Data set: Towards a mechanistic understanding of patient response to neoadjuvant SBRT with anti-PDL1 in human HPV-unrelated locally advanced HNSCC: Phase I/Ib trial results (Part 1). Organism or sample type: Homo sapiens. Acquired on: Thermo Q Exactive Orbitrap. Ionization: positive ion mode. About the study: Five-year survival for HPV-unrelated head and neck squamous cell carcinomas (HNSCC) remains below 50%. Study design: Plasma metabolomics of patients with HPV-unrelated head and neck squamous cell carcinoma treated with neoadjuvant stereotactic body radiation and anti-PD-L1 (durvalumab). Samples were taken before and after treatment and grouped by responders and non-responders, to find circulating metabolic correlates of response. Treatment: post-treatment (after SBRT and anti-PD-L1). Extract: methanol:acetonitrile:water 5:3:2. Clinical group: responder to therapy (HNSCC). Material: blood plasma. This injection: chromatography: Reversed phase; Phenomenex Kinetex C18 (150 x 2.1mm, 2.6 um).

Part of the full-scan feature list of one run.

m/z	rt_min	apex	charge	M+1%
293.097	0.84	4.6e5	1	13
308.021	0.85	1.6e6	1	9
114.066	0.85	4.4e5	-	-
256.042	0.85	3.9e5	-	-
212.007	0.86	1.3e6	-	-
132.102	0.87	9.7e6	1	6
125.107	0.87	8.6e5	1	7
127.039	0.87	7.4e5	1	10
128.071	0.87	4.1e5	-	-
308.522	0.87	4.0e5	-	-
182.081	0.88	1.5e6	1	12
409.019	0.88	1.5e6	-	-
145.049	0.88	7.1e5	-	-
615.034	0.88	6.4e5	1	18
223.063	0.92	9.5e5	-	-
659.834	0.93	5.7e6	1	15
297.082	0.93	3.9e5	-	-
745.870	0.95	6.2e5	1	19
104.107	1.04	1.4e6	-	-
74.097	1.04	6.3e5	-	-
110.020	1.04	4.9e5	-	-
90.526	1.06	6.9e5	-	-
158.003	1.07	4.2e5	1	6
94.046	1.07	4.0e5	-	-
166.086	1.20	2.6e6	1	10
120.081	1.20	1.3e6	1	10
102.034	1.20	1.0e6	-	-
167.013	1.20	4.8e5	1	5
113.964	1.20	3.9e5	-	-
154.990	1.20	3.9e5	-	-
182.985	1.20	3.9e5	-	-
99.532	1.34	4.5e5	-	-
87.081	1.37	2.9e6	-	-
105.091	1.37	1.3e6	1	6
69.071	1.37	6.1e5	-	-
111.039	1.46	4.4e5	-	-
636.758	1.62	3.7e6	1	13
554.175	1.62	4.6e5	-	-
659.834	1.68	5.4e6	-	-
652.732	1.68	5.6e5	1	15
367.892	1.68	5.0e5	-	-
631.802	1.71	1.5e8	1	10
673.813	1.71	5.5e5	-	-
84.081	1.71	5.4e5	-	-
614.776	1.71	1.1e8	1	12
360.967	1.71	2.9e7	1	11
632.785	1.71	9.2e6	1	12
487.872	1.71	2.3e6	1	15
655.802	1.71	1.7e6	1	17
318.959	1.71	4.8e5	1	8
233.055	1.71	3.8e5	1	13
295.574	1.72	8.6e5	2	25
172.133	1.72	3.5e7	1	10
205.097	1.72	1.1e7	1	12
188.070	1.72	1.0e7	1	12
368.127	1.72	6.5e6	1	18
818.865	1.72	4.1e6	1	26
154.122	1.72	2.8e6	1	9
785.901	1.72	2.4e6	1	22
324.137	1.72	9.0e5	-	-
239.149	1.72	7.6e5	1	9
129.055	1.72	5.6e5	-	-
101.060	1.72	4.3e5	-	-
111.044	1.72	3.9e5	-	-
181.072	1.73	7.5e5	-	-
209.138	1.73	4.5e5	-	-
963.885	1.73	1.7e7	1	32
106.064	1.73	9.4e5	-	-
300.201	1.73	9.2e5	1	12
179.118	1.73	7.9e5	-	-
110.020	1.73	6.4e5	-	-
283.175	1.73	5.9e5	-	-
122.097	1.73	3.9e5	-	-
350.116	1.74	4.8e8	1	18
699.225	1.74	1.7e7	1	34
160.042	1.74	8.2e6	1	8
174.055	1.74	5.0e6	1	9
192.047	1.74	4.7e6	1	9
372.098	1.74	2.9e6	1	21
118.065	1.74	2.3e6	1	8
333.090	1.74	2.0e6	1	14
114.001	1.74	1.5e6	-	-
114.037	1.74	1.3e6	-	-
191.081	1.74	1.2e6	-	-
146.060	1.74	1.1e6	-	-
164.053	1.74	1.1e6	-	-
305.095	1.74	7.7e5	-	-
211.071	1.74	7.7e5	-	-
107.069	1.74	6.5e5	-	-
395.175	1.74	6.4e5	-	-
104.107	1.74	6.1e5	-	-
388.072	1.74	5.8e5	-	-
253.164	1.74	5.7e5	-	-
721.207	1.74	4.3e5	1	26
121.011	1.74	3.9e5	-	-
182.985	1.74	3.8e5	-	-
265.203	1.74	5.3e6	2	37
106.066	1.74	4.2e6	1	1
344.227	1.74	1.3e6	1	15
167.013	1.74	4.8e5	-	-
391.142	1.74	4.2e5	-	-
247.144	1.75	2.9e6	1	15
388.253	1.75	9.9e5	1	18
207.149	1.75	9.1e6	1	13
440.148	1.75	2.9e6	1	20
102.034	1.75	1.5e6	-	-
118.086	1.75	1.3e6	-	-
224.083	1.75	1.1e6	-	-
486.864	1.75	9.6e5	-	-
111.039	1.75	6.5e5	-	-
432.280	1.75	6.2e5	-	-
94.046	1.75	6.2e5	-	-
130.159	1.75	5.6e5	-	-
139.075	1.76	2.8e6	1	11
382.142	1.76	2.5e6	1	20
220.578	1.76	1.4e6	2	25
223.154	1.76	5.5e5	-	-
212.064	1.76	5.3e5	-	-
238.099	1.77	2.6e6	1	15
129.102	1.77	1.5e6	-	-
265.118	1.77	1.3e6	1	15
195.087	1.77	5.7e5	-	-
267.180	1.77	3.9e5	-	-
235.180	1.78	2.5e7	1	15
737.617	1.78	5.3e5	-	-
737.729	1.78	4.8e5	3	71
829.694	1.78	4.7e5	-	-
664.058	1.78	4.0e5	-	-
187.096	1.78	1.0e8	1	10
227.089	1.78	1.5e7	1	10
205.107	1.78	1.3e7	1	11
129.055	1.78	5.3e6	1	7
111.044	1.78	2.7e6	1	6
147.065	1.78	2.1e6	1	7
101.060	1.78	1.9e6	-	-
222.133	1.78	1.3e6	-	-
169.086	1.78	6.6e5	-	-
83.050	1.78	6.5e5	-	-
243.063	1.78	4.2e5	-	-
114.066	1.78	4.2e5	-	-
163.057	1.78	3.9e5	-	-
251.175	1.79	5.7e5	-	-
138.055	1.80	6.8e5	-	-
84.058	1.81	3.8e5	-	-
155.118	1.82	5.7e5	-	-
114.092	1.82	3.3e7	1	7
286.201	1.82	8.9e5	1	15
85.065	1.82	4.1e5	-	-
110.020	1.83	1.1e6	-	-
245.138	1.84	5.4e6	1	12
285.130	1.84	2.8e6	1	13
263.149	1.84	2.2e6	1	15
308.206	1.84	1.3e6	1	15
177.127	1.84	1.2e6	1	10
87.081	1.84	1.2e6	1	7
350.116	1.84	9.8e5	-	-
76.040	1.84	8.1e5	-	-
388.196	1.84	6.6e5	-	-
154.990	1.84	6.5e5	-	-
280.175	1.84	6.3e5	-	-
104.107	1.84	5.8e5	-	-
122.547	1.84	5.4e5	-	-
69.071	1.84	5.0e5	-	-
589.792	1.84	4.2e5	-	-
128.107	1.84	4.4e6	1	8
167.085	1.84	1.0e6	1	17
177.091	1.84	8.2e5	-	-
256.169	1.85	4.4e5	1	24
215.127	1.86	1.8e8	1	12
233.138	1.86	1.2e8	1	12
255.120	1.86	5.1e7	1	12
129.055	1.86	2.8e7	1	6
147.065	1.86	2.2e7	1	7
250.164	1.86	1.3e7	1	13
111.044	1.86	1.2e7	1	6
197.117	1.86	8.9e6	1	13
101.060	1.86	8.1e6	1	5
278.196	1.86	3.4e6	1	14
256.154	1.86	3.3e6	1	13
83.050	1.86	2.8e6	1	6
271.094	1.86	2.3e6	1	13
487.251	1.86	2.1e6	1	27
105.091	1.86	1.9e6	1	5
153.091	1.86	1.5e6	1	12
69.071	1.86	1.1e6	-	-
179.106	1.86	1.1e6	-	-
113.060	1.86	7.2e5	-	-
252.111	1.86	7.1e5	2	33
142.086	1.86	6.5e5	-	-
170.081	1.86	4.8e5	-	-
509.233	1.86	4.5e5	-	-
146.117	1.86	4.4e5	-	-
465.269	1.86	4.0e5	-	-
239.146	1.86	4.0e5	-	-
503.215	1.86	3.8e5	-	-
151.112	1.86	3.8e5	-	-
568.339	1.87	6.2e5	1	43
187.096	1.87	1.2e7	1	10
350.180	1.87	1.0e7	1	17
333.154	1.87	4.5e6	1	16
355.136	1.87	4.2e6	1	17
522.356	1.87	9.0e5	-	-
205.107	1.87	7.7e5	-	-
177.073	1.87	6.6e5	2	22
315.143	1.87	4.4e5	-	-
209.117	1.87	4.0e5	-	-
253.120	1.88	9.0e6	1	11
167.047	1.88	2.2e6	1	6
298.177	1.88	1.4e6	-	-
213.196	1.88	1.0e6	1	13
275.101	1.88	7.9e5	-	-
160.043	1.88	3.9e5	-	-
74.097	1.90	3.3e6	1	5
84.081	1.90	1.6e6	-	-
114.074	1.90	1.0e6	-	-
314.232	1.90	6.7e5	1	20
229.143	1.90	5.9e5	1	12
111.021	1.90	5.8e5	-	-
186.131	1.90	5.4e5	-	-
102.128	1.90	4.2e5	-	-
163.133	1.90	4.1e5	-	-
273.169	1.91	1.6e6	1	16
310.216	1.91	1.5e6	1	25
191.106	1.91	7.1e5	1	16
494.323	1.91	6.9e5	1	29
336.237	1.91	6.4e5	1	19
408.222	1.91	6.1e6	1	20
373.185	1.91	4.3e6	1	22
413.177	1.91	3.2e6	1	18
391.195	1.91	1.1e6	1	19
520.339	1.92	3.2e6	1	29
406.243	1.92	2.9e6	1	18
122.097	1.92	1.2e6	1	7
183.078	1.92	6.1e5	-	-
399.141	1.92	4.1e5	-	-
291.180	1.92	3.8e5	-	-
378.212	1.92	1.7e7	1	18
343.175	1.92	5.6e6	-	-
383.167	1.92	5.1e6	1	18
361.185	1.93	2.0e7	1	18
703.574	1.95	2.9e6	1	42
184.073	1.95	1.5e6	1	6
344.178	1.95	1.1e6	-	-
734.568	1.95	8.6e5	-	-
372.201	1.95	8.3e5	1	22
367.095	1.95	7.1e5	1	15
701.558	1.95	5.4e5	1	42
436.253	1.95	7.4e6	1	22
760.583	1.95	6.2e6	1	44
758.568	1.95	5.8e6	1	47
401.216	1.95	5.2e6	-	-
524.370	1.95	4.9e6	1	29
786.599	1.95	3.3e6	1	50
544.339	1.95	3.1e6	1	30
441.209	1.95	2.9e6	1	23
464.285	1.95	2.5e6	1	23
782.568	1.95	2.4e6	1	47
169.086	1.95	1.5e6	1	12
806.568	1.95	6.8e5	1	48
785.587	1.95	6.1e5	-	-
748.584	1.95	5.1e5	-	-
542.323	1.95	4.7e5	1	33
83.061	1.96	9.8e7	1	5
97.077	1.96	1.2e6	-	-
241.227	1.96	9.4e5	1	14
84.058	1.96	7.7e5	-	-
274.274	1.96	9.6e5	1	17
104.107	1.96	6.7e5	-	-
419.227	1.97	3.0e6	1	21
402.220	1.97	1.2e6	1	19
129.091	1.97	4.3e5	-	-
239.118	1.97	4.1e5	1	18
275.185	1.97	3.9e5	1	13
496.339	2.00	2.2e7	1	26
564.301	2.00	9.0e5	1	30
808.583	2.00	6.3e5	-	-
518.321	2.00	5.4e5	1	27
331.247	2.00	4.9e5	1	19
295.226	2.00	4.6e5	1	19
784.583	2.01	1.4e6	-	-
313.237	2.01	9.1e5	1	21
774.599	2.01	7.0e5	-	-
492.316	2.01	5.0e5	1	27
735.571	2.01	4.0e5	1	24
447.258	2.02	1.4e6	1	26
547.274	2.02	5.0e5	1	27
469.240	2.02	4.8e5	1	25
84.058	2.02	4.1e5	-	-
592.332	2.04	1.6e6	1	29
575.305	2.04	8.1e5	1	33
215.128	2.05	1.1e6	1	13
104.107	2.05	5.7e5	1	6
167.085	2.07	1.3e6	-	-
158.154	2.09	5.1e5	1	9
197.165	2.14	6.7e5	1	12
446.274	2.26	1.1e6	1	25
451.229	2.26	5.6e5	1	25
429.248	2.26	3.9e5	1	24
632.363	2.32	4.0e5	1	33
100.040	2.36	9.4e5	1	5
104.107	2.43	4.7e5	1	5
338.341	2.60	1.1e6	1	24
104.107	2.98	6.3e5	1	5
104.107	3.13	4.1e5	1	6
117.066	3.16	7.0e5	-	-
104.107	3.19	4.5e5	-	-
140.082	3.26	1.1e7	1	6
104.107	3.31	5.5e5	-	-
104.107	3.47	4.6e5	1	5
87.092	3.48	5.2e5	1	4
113.071	3.54	4.6e6	1	6
71.061	3.54	1.9e6	1	4
84.081	3.54	1.5e6	-	-
760.584	3.55	3.9e5	1	50
85.077	3.60	2.4e6	1	5
76.040	3.60	2.1e6	1	3
126.103	3.60	4.9e5	-	-
112.087	3.60	4.8e5	-	-
111.092	3.61	6.0e5	-	-
81.045	3.64	7.2e6	-	-
85.040	3.64	5.0e6	-	-
99.056	3.64	4.3e6	1	5
121.064	3.64	5.3e5	-	-
72.045	3.65	6.7e5	-	-
96.056	3.65	6.0e5	-	-
163.098	3.67	2.5e6	1	10
122.071	3.67	2.2e6	1	7
137.082	3.67	7.0e5	1	8
371.101	3.67	4.7e5	1	30
108.056	3.67	4.5e5	-	-
83.061	3.67	3.2e7	-	-
124.087	3.67	5.3e6	1	7
179.093	3.67	3.4e6	1	8
101.071	3.67	2.4e6	-	-
124.051	3.67	1.3e6	1	6
138.066	3.67	1.0e6	-	-
97.077	3.67	1.0e6	-	-
74.061	3.67	9.8e5	1	3
110.072	3.67	9.4e5	-	-
136.087	3.67	8.4e5	1	9
161.082	3.67	7.5e5	1	10
152.082	3.67	5.8e5	-	-
120.056	3.67	5.2e5	-	-
166.097	3.67	4.4e5	-	-
135.079	3.67	4.3e5	1	7
149.082	3.67	4.0e5	1	9
69.046	3.67	4.0e5	1	5
154.097	3.67	3.8e5	1	9
98.072	3.68	1.4e6	1	5
95.061	3.68	1.1e6	1	6
68.050	3.68	7.2e5	1	7
75.056	3.68	6.9e5	-	-
115.050	3.68	4.0e5	-	-
100.064	3.71	5.0e6	1	5
72.069	3.71	2.7e6	1	4
90.977	3.78	3.8e5	-	-
144.982	3.78	2.0e6	-	-
146.980	3.78	8.6e5	-	-
102.034	3.79	1.4e7	-	-
122.547	3.79	8.5e6	-	-
94.046	3.79	5.4e6	-	-
167.013	3.79	2.2e6	1	5
81.521	3.79	1.8e6	-	-
102.536	3.79	1.1e6	-	-
104.107	3.79	9.8e5	1	6
123.049	3.79	8.7e5	-	-
114.559	3.79	8.1e5	-	-
95.044	3.79	7.0e5	-	-
94.546	3.79	5.9e5	-	-
151.035	3.79	5.8e5	1	16
90.526	3.79	5.1e5	-	-
105.043	3.79	5.0e5	-	-
73.533	3.79	4.8e5	-	-
208.039	3.79	4.5e5	-	-
94.547	3.79	4.4e5	-	-
223.988	3.79	2.5e6	-	-
184.985	3.79	2.0e6	1	6
226.012	3.79	7.4e5	-	-
758.568	3.80	3.8e6	1	45
760.584	3.80	3.8e6	1	46
786.600	3.80	2.1e6	1	50
181.014	3.80	2.0e6	1	7
111.039	3.80	1.7e6	-	-
782.568	3.80	1.7e6	1	44
205.017	3.80	1.2e6	1	7
132.035	3.80	1.1e6	-	-
784.583	3.80	8.8e5	1	44
123.041	3.80	7.6e5	-	-
734.569	3.80	5.1e5	1	48
808.583	3.80	4.8e5	1	49
806.568	3.80	4.7e5	1	48
774.599	3.80	4.4e5	1	46
209.013	3.80	4.2e5	-	-
131.534	3.80	1.0e7	-	-
139.988	3.80	4.2e6	1	4
132.531	3.80	4.1e6	-	-
111.519	3.80	2.0e6	-	-
90.508	3.80	1.9e6	-	-
139.018	3.80	1.6e6	-	-
279.647	3.80	1.1e6	2	32
